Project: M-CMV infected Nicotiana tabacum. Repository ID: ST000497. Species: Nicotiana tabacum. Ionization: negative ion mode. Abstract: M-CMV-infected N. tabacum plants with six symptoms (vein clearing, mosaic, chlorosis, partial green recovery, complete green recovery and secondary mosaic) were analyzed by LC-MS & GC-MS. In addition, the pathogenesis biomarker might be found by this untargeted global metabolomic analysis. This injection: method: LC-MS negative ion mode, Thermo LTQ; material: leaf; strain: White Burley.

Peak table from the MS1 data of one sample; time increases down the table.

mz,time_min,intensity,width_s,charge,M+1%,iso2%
813.6,6.24,3.2e3,3,-,-,-
871.2,6.24,2.8e3,3,-,-,-
869.6,6.24,2.6e3,3,-,-,-
778.6,6.24,2.4e3,4,-,-,-
683.6,6.24,2.0e3,3,-,-,-
495.4,6.24,1.9e3,2,-,-,-
552.8,6.24,1.8e3,6,-,-,-
494.6,6.24,1.7e3,6,-,-,-
708.8,6.24,1.4e3,2,-,-,-
957.1,6.24,1.3e3,4,1,49,-
893.7,6.24,1.2e3,4,-,-,-
688.6,6.24,8.5e2,4,-,-,-
952.4,6.24,8.2e2,3,-,-,-
483.4,6.24,7.0e2,3,-,-,-
230.0,6.24,6.9e2,10,-,-,-
922.8,6.24,5.9e2,4,-,-,-
941.3,6.25,3.2e3,6,-,-,-
896.2,6.25,3.0e3,3,1,89,-
684.6,6.25,1.9e3,3,-,-,-
971.7,6.25,1.2e3,2,-,-,-
627.7,6.25,1.0e3,5,-,-,-
694.9,6.25,1.0e3,2,-,-,-
892.9,6.25,5.2e2,5,-,-,-
242.9,6.26,3.9e3,6,-,-,-
776.4,6.26,1.2e3,2,-,-,-
956.2,6.26,8.1e2,4,-,-,-
927.3,6.26,6.5e2,2,-,-,-
228.8,6.26,4.4e3,9,-,-,-
160.2,6.26,1.4e3,18,-,-,-
887.5,6.26,1.0e3,3,-,-,-
953.4,6.26,8.3e2,3,1,44,-
188.1,6.26,7.7e2,17,-,-,-
305.3,6.26,7.2e2,8,-,-,-
195.1,6.26,7.2e2,15,-,-,-
924.7,6.26,5.1e2,3,-,-,-
356.9,6.27,3.6e3,7,-,-,-
873.2,6.27,2.3e3,4,-,-,-
264.8,6.27,2.0e3,4,-,-,-
175.1,6.27,1.5e3,4,-,-,-
85.0,6.27,1.5e3,43,-,-,-
203.0,6.27,7.1e2,17,-,-,-
879.6,6.27,5.4e2,3,-,-,-
286.8,6.28,1.0e3,6,-,-,-
264.2,6.28,1.0e3,7,-,-,-
189.1,6.28,1.0e3,22,-,-,-
384.7,6.28,8.5e2,4,-,-,-
314.4,6.28,7.1e2,4,-,-,-
244.0,6.28,6.8e2,12,-,-,-
348.1,6.28,6.2e2,3,-,-,-
471.3,6.28,5.6e2,3,-,-,-
317.7,6.29,2.3e3,9,-,-,-
833.2,6.29,1.6e3,2,-,-,-
348.8,6.29,9.9e2,5,-,-,-
339.4,6.29,5.2e2,2,-,-,-
362.6,6.30,8.7e2,5,-,-,-
403.0,6.30,5.7e2,6,-,-,-
252.5,6.30,5.3e2,6,-,-,-
431.5,6.30,5.1e2,3,-,-,-
106.2,6.31,1.2e3,20,-,-,-
484.7,6.31,1.1e3,6,-,-,-
272.8,6.31,1.0e3,11,-,-,-
282.4,6.31,9.3e2,7,-,-,-
434.7,6.31,6.2e2,4,-,-,-
176.1,6.31,6.0e2,20,-,-,-
409.1,6.31,5.9e2,4,-,-,-
694.6,6.31,5.2e2,2,-,-,-
416.8,6.31,9.6e2,5,-,-,-
220.3,6.31,9.5e2,9,-,-,-
364.8,6.31,7.7e2,10,-,-,-
959.6,6.31,6.7e2,3,-,-,-
385.6,6.31,5.4e2,3,-,-,-
378.8,6.32,9.3e2,7,-,-,-
295.3,6.32,8.2e2,9,-,-,-
386.7,6.32,7.5e2,6,-,-,-
394.9,6.32,7.4e2,9,1,36,-
438.8,6.32,5.7e2,2,-,-,-
278.7,6.33,1.5e3,6,-,-,-
440.7,6.33,1.1e3,6,-,-,-
228.2,6.33,8.5e2,9,-,-,-
191.1,6.33,8.4e2,24,-,-,-
418.7,6.33,6.4e2,5,-,-,-
231.0,6.33,5.5e2,13,-,-,-
323.0,6.33,5.1e2,6,-,-,-
198.0,6.34,1.4e3,18,-,-,-
390.7,6.34,6.7e2,6,-,-,-
436.9,6.34,5.7e2,6,-,-,-
472.9,6.34,5.6e2,6,-,-,-
250.9,6.35,1.8e3,11,-,-,-
197.1,6.35,7.4e2,39,-,-,-
316.9,6.35,6.2e2,3,-,-,-
244.9,6.35,6.1e2,32,-,-,-
240.1,6.35,5.2e2,7,-,-,-
104.1,6.35,2.4e3,30,-,-,-
152.1,6.35,1.7e3,45,-,-,-
252.2,6.35,5.9e2,4,-,-,-
350.7,6.35,5.5e2,3,-,-,-
399.0,6.35,5.2e2,7,-,-,-
221.0,6.36,9.0e2,13,-,-,-
314.9,6.36,7.8e2,22,-,-,-
237.1,6.36,6.5e2,8,-,-,-
440.3,6.36,5.5e2,4,-,-,-
367.1,6.37,5.2e2,4,-,-,-
110.1,6.38,7.1e2,23,-,-,-
320.8,6.38,5.6e2,13,-,-,-
128.0,6.39,1.4e3,29,-,-,-
267.1,6.39,6.3e2,16,-,-,-
144.1,6.40,2.4e3,31,-,-,-
372.0,6.40,1.2e3,4,-,-,-
278.3,6.40,5.2e2,6,-,-,-
236.2,6.42,7.9e2,5,-,-,-
206.2,6.42,7.1e2,14,-,-,-
146.0,6.43,4.0e3,22,-,-,-
206.9,6.44,1.8e3,24,-,-,-
313.2,6.44,5.5e2,10,-,-,-
258.7,6.45,6.4e2,14,-,-,-
114.1,6.46,1.4e3,26,-,-,-
388.8,6.46,5.7e2,7,-,-,-
90.2,6.47,2.9e3,20,-,-,-
192.9,6.49,1.4e3,28,-,-,-
247.0,6.52,5.2e2,16,-,-,-
236.1,6.56,6.4e2,6,-,-,-
111.3,6.58,2.4e3,3,-,-,-
86.2,6.58,1.7e3,27,-,-,-
170.1,6.58,1.2e3,34,-,-,-
96.2,6.60,2.2e3,31,-,-,-
236.7,6.62,1.5e3,25,-,-,-
222.1,6.69,9.2e2,9,-,-,-
192.2,6.72,9.0e2,7,-,-,-
82.3,6.73,7.0e2,11,-,-,-
160.2,6.75,1.0e3,7,-,-,-
156.3,6.78,1.2e3,5,-,-,-
372.7,6.78,5.6e2,6,-,-,-
178.3,6.80,1.2e3,3,-,-,-
111.1,6.83,1.2e3,5,-,-,-
314.8,6.87,5.7e2,16,-,-,-
222.1,6.88,1.1e3,8,-,-,-
282.7,6.89,7.7e2,5,-,-,-
111.3,7.01,2.2e3,4,-,-,-
160.2,7.04,5.7e2,25,-,-,-
88.4,7.28,2.8e3,12,-,-,-
